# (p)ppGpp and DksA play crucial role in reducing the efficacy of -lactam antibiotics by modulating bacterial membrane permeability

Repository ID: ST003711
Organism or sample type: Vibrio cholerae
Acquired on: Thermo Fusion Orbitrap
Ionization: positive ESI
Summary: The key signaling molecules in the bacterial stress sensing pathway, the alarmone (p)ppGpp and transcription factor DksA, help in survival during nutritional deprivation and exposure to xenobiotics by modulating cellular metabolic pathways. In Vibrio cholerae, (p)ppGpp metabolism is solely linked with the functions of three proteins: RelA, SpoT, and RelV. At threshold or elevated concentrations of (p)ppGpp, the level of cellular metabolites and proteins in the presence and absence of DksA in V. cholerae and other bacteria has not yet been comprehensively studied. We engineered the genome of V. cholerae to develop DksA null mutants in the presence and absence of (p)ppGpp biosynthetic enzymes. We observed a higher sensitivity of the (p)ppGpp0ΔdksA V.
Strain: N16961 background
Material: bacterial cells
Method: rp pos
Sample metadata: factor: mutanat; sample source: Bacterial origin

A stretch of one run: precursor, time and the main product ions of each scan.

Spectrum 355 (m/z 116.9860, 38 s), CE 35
50.415/15%
53.197/19%
72.081/100%
75.335/14%
77.285/15%
80.504/16%
80.763/16%

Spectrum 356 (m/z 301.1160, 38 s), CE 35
80.948/5%
96.922/100%
106.951/4%
164.931/12%
186.913/22%
254.900/4%

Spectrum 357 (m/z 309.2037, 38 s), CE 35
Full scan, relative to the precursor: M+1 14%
101.982/3%
112.896/23%
114.893/22%
123.893/3%
133.107/4%
180.905/5%
190.199/4%
221.152/5%
284.254/4%
309.205/100%

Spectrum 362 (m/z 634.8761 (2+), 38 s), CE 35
80.948/100%
90.977/36%
96.922/51%
112.896/48%
196.866/25%
206.895/40%
216.924/50%
226.952/38%
254.825/26%
256.822/38%

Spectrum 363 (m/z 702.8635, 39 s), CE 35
80.948/100%
82.945/22%
90.977/29%
96.922/40%
98.919/20%
112.896/40%
196.866/22%
206.895/34%
216.923/39%
256.822/22%

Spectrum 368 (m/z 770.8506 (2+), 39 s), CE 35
80.948/79%
96.922/100%
98.919/44%
112.896/90%
114.893/39%
206.895/40%
216.924/64%
254.824/23%
256.822/39%
382.768/21%

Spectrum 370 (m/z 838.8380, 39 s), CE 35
80.948/47%
82.945/15%
90.977/10%
96.922/75%
98.919/31%
112.896/100%
114.894/40%
216.923/16%
256.821/13%
272.796/13%

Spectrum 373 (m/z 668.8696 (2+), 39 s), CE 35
80.948/100%
82.945/65%
112.896/66%
114.893/32%
198.863/50%
200.860/28%
256.822/76%
258.819/60%
432.696/43%
434.692/37%

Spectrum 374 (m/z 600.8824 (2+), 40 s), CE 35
80.948/16%
96.922/49%
98.919/18%
107.572/13%
112.896/100%
114.894/78%
173.549/48%
244.871/19%
269.248/14%
476.884/15%

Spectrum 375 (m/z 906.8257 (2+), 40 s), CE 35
80.948/69%
96.922/72%
112.896/100%
114.893/54%
198.863/31%
254.824/55%
256.822/71%
258.819/42%
432.696/34%
664.530/30%

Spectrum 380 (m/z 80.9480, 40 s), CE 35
51.007/7%
79.055/17%
80.948/100%
80.951/13%

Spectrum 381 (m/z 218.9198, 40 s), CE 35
57.070/4%
59.049/9%
80.948/5%
82.945/100%
90.977/14%
98.919/8%
180.905/6%

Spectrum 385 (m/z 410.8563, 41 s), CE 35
86.909/71%
114.893/66%
146.127/62%
177.025/100%

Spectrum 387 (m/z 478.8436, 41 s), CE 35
84.923/30%
143.043/33%
164.930/95%
206.941/100%
322.859/72%
360.027/35%
392.175/37%
407.363/34%
412.901/35%
438.097/30%

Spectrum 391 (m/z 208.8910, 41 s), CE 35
80.948/99%
82.945/100%
99.051/4%
120.901/4%
130.103/4%
165.909/4%

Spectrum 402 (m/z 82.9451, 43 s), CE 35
52.419/85%
54.185/88%
55.589/93%
57.482/97%
58.304/100%
60.030/84%
61.272/83%
71.722/94%
73.758/86%

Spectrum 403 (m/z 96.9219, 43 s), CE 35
53.303/89%
54.820/87%
57.987/83%
60.685/82%
64.416/100%
69.877/77%
80.134/82%

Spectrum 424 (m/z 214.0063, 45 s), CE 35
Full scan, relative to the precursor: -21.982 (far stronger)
53.983/71%
79.889/65%
85.105/80%
95.049/100%
96.929/64%
123.019/74%
183.817/80%

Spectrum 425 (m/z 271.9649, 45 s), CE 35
69.070/96%
70.065/100%
71.049/97%
135.044/79%
137.868/73%
225.080/73%
237.173/80%

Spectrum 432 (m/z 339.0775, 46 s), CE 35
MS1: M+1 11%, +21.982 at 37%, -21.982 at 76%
62.982/9%
72.081/43%
174.014/13%
174.998/10%
192.025/100%
250.071/9%
268.083/10%
283.687/4%

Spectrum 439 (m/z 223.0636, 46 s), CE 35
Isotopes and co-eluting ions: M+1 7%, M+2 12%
112.051/100%
209.012/6%

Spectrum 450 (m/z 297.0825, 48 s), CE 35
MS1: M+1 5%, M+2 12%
73.047/65%
91.058/35%
172.885/11%
225.044/29%
244.094/12%
260.857/12%
265.021/17%
267.001/83%
281.052/100%
283.031/97%

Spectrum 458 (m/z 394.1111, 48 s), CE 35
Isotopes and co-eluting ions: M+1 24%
52.914/53%
64.064/58%
80.113/53%
97.029/100%
182.228/53%
183.785/57%
266.925/62%
328.113/62%

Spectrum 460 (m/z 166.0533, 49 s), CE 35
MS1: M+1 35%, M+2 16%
59.079/57%
66.960/60%
71.061/62%
71.066/62%
73.069/66%
134.061/79%
149.973/69%
149.982/100%
150.000/77%
150.019/60%

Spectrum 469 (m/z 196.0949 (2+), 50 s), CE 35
55.055/7%
82.066/46%
84.045/21%
84.081/8%
128.071/100%
129.075/5%
130.050/7%
173.093/13%
191.103/14%

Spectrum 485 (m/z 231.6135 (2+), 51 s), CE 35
82.066/51%
84.045/9%
84.081/6%
128.071/100%
173.093/21%
199.108/28%
239.103/7%
244.130/10%
262.141/27%
302.136/13%

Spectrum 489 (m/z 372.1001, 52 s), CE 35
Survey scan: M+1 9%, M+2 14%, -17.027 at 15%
73.047/100%
74.047/14%
91.058/89%
92.057/12%
268.979/18%
269.979/17%
285.011/39%
286.011/61%
355.072/11%
356.072/67%

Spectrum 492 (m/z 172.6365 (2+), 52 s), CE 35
58.066/30%
70.066/9%
72.045/8%
75.092/27%
84.081/78%
98.985/6%
100.076/100%
129.103/33%
227.187/7%
228.172/10%

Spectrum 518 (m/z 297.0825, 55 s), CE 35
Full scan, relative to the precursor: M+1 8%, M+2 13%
73.047/83%
83.987/13%
91.058/45%
152.062/14%
176.052/13%
225.044/39%
265.021/21%
267.000/87%
281.052/65%
283.031/100%

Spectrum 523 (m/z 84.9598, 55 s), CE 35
54.698/84%
77.009/100%
